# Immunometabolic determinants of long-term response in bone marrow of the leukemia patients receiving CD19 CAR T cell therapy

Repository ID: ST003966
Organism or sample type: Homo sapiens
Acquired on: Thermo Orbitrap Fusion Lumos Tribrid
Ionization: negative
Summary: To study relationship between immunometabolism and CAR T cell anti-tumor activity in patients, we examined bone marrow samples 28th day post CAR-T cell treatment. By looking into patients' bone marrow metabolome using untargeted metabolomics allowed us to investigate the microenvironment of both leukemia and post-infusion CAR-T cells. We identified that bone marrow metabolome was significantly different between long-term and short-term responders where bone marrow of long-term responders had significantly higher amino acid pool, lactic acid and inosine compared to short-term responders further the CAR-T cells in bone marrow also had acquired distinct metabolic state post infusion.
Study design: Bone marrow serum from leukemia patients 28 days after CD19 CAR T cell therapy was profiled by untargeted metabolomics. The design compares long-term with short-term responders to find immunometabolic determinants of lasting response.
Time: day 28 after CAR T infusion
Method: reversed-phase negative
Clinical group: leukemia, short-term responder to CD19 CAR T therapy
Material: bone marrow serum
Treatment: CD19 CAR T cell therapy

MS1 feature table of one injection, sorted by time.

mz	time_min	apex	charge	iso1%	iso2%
615.0460	12.68	8.8e5	-	-	-
446.9903	12.68	8.7e5	-	-	-
584.9990	12.68	3.8e5	-	-	-
675.0094	12.68	3.5e5	-	-	-
434.9903	12.69	1.3e6	-	-	-
380.9978	12.69	1.1e6	-	-	-
476.9998	12.69	9.5e5	-	-	-
394.9953	12.69	8.5e5	-	-	-
448.9869	12.69	7.7e5	-	-	-
352.9861	12.69	7.3e5	-	-	-
180.9895	12.69	5.6e5	-	-	-
386.9894	12.70	1.3e6	-	-	-
511.0028	12.70	1.3e6	-	-	-
458.9898	12.70	1.2e6	-	-	-
633.0364	12.70	1.2e6	-	-	-
545.0255	12.70	1.2e6	-	-	-
478.9965	12.70	1.2e6	-	-	-
447.0088	12.70	1.2e6	-	-	-
430.9959	12.70	1.1e6	-	-	-
432.9929	12.70	1.1e6	-	-	-
479.0151	12.70	1.0e6	-	-	-
457.0116	12.70	1.0e6	-	-	-
517.0309	12.70	9.8e5	-	-	-
509.0063	12.70	9.7e5	-	-	-
437.0050	12.70	9.5e5	-	-	-
392.9982	12.70	9.5e5	-	-	-
404.9987	12.70	9.2e5	-	-	-
410.9897	12.70	9.0e5	-	-	-
420.9929	12.70	8.7e5	-	-	-
402.9841	12.70	8.7e5	-	-	-
348.9917	12.70	8.4e5	-	-	-
487.0023	12.70	8.4e5	-	-	-
689.0251	12.70	7.8e5	-	-	-
581.0254	12.70	7.8e5	-	-	-
531.0277	12.70	7.7e5	-	-	-
482.9901	12.70	7.4e5	-	-	-
422.9898	12.70	6.7e5	-	-	-
364.9855	12.70	6.2e5	-	-	-
498.9837	12.70	5.7e5	-	-	-
621.0390	12.70	5.5e5	-	-	-
462.9842	12.70	5.4e5	-	-	-
414.9840	12.70	5.4e5	-	-	-
162.9988	12.70	5.2e5	-	-	-
575.0354	12.70	4.8e5	-	-	-
472.9867	12.70	4.6e5	-	-	-
142.9925	12.70	4.4e5	-	-	-
224.9963	12.70	3.4e5	-	-	-
431.0333	12.70	3.4e5	-	-	-
435.0081	12.71	1.3e6	-	-	-
518.9900	12.71	1.3e6	-	-	-
493.0121	12.71	1.3e6	-	-	-
543.0094	12.71	1.3e6	-	-	-
456.9933	12.71	1.2e6	-	-	-
461.0060	12.71	1.2e6	-	-	-
485.0052	12.71	1.2e6	-	-	-
611.0345	12.71	1.1e6	-	-	-
452.9990	12.71	1.1e6	-	-	-
382.9954	12.71	1.1e6	-	-	-
583.0401	12.71	1.0e6	-	-	-
176.9979	12.71	9.9e5	-	-	-
442.9961	12.71	9.8e5	-	-	-
489.0182	12.71	8.7e5	-	-	-
250.9948	12.71	7.6e5	-	-	-
549.0380	12.71	7.5e5	-	-	-
675.0462	12.71	7.2e5	-	-	-
609.0394	12.71	6.4e5	-	-	-
655.0244	12.71	6.3e5	-	-	-
595.4953	12.71	6.2e5	-	-	-
416.9809	12.71	6.0e5	-	-	-
134.8946	12.71	6.0e5	-	-	-
543.0284	12.71	5.9e5	-	-	-
741.0393	12.71	5.4e5	-	-	-
727.0237	12.71	5.1e5	-	-	-
464.9809	12.71	4.8e5	-	-	-
369.0355	12.71	4.5e5	-	-	-
270.9813	12.71	4.4e5	-	-	-
311.0135	12.71	4.2e5	-	-	-
391.0207	12.71	4.1e5	-	-	-
489.0373	12.71	4.1e5	-	-	-
569.0047	12.71	4.1e5	-	-	-
703.0415	12.71	3.9e5	-	-	-
503.0338	12.71	3.9e5	-	-	-
331.0207	12.71	3.5e5	-	-	-
204.9893	12.72	5.9e5	-	-	-
691.0428	12.72	5.5e5	-	-	-
574.9964	12.72	4.8e5	-	-	-
190.9936	12.73	4.7e5	-	-	-
316.9856	12.74	6.6e5	-	-	-
679.0554	12.76	3.3e5	-	-	-
398.9369	12.77	1.1e6	-	-	-
599.0354	12.77	7.1e5	-	-	-
647.0514	12.77	4.8e5	-	-	-
265.0102	12.77	4.3e5	-	-	-
411.0273	12.77	3.2e5	-	-	-
309.1743	12.78	5.2e5	-	-	-
128.9968	12.78	4.5e5	-	-	-
523.0403	12.78	4.3e5	-	-	-
403.0017	12.80	1.3e6	-	-	-
709.0335	12.80	7.0e5	-	-	-
641.0464	12.80	4.2e5	-	-	-
